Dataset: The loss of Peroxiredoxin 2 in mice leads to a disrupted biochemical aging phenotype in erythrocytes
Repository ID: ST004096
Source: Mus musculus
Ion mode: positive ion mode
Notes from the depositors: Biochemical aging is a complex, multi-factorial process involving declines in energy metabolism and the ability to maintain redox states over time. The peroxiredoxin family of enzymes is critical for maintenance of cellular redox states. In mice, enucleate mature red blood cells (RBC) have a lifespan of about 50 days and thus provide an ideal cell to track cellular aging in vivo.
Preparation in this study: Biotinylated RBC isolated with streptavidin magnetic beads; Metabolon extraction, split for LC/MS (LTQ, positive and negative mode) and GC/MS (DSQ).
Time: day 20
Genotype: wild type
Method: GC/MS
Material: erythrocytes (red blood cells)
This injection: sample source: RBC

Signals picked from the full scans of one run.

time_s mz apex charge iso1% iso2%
884 184.2 2.6e5 - - -
884 232.3 2.2e5 - - -
884 323.8 1.5e5 - - -
884 65.3 1.4e5 - - -
884 285.2 1.3e5 - - -
884 252.2 1.3e5 - - -
884 322.7 1.2e5 - - -
884 311.8 1.2e5 - - -
884 357.5 1.2e5 - - -
884 348.2 1.1e5 - - -
884 362.8 1.1e5 - - -
884 269.1 1.0e5 - - -
884 346.5 8.5e4 - - -
884 454.8 8.4e4 - - -
884 442.2 8.0e4 - - -
884 237.2 7.8e4 - - -
884 321.9 7.5e4 - - -
884 266.2 7.0e4 - - -
884 316.2 6.9e4 - - -
884 278.4 6.7e4 - - -
884 291.4 6.6e4 - - -
884 283.1 2.9e5 - - -
884 311.3 2.9e5 - - -
884 168.2 2.8e5 - - -
884 178.2 2.8e5 - - -
884 313.3 2.7e5 - - -
884 324.4 2.7e5 - - -
884 234.3 2.6e5 - - -
884 287.3 2.6e5 - - -
884 299.2 2.5e5 - - -
884 300.3 2.5e5 - - -
884 282.1 2.4e5 - - -
884 314.3 2.4e5 - - -
884 258.4 2.4e5 - - -
884 253.2 2.4e5 - - -
884 456.3 2.4e5 - - -
884 66.2 2.2e5 - - -
884 211.1 2.2e5 - - -
884 180.2 2.2e5 - - -
884 365.0 2.2e5 - - -
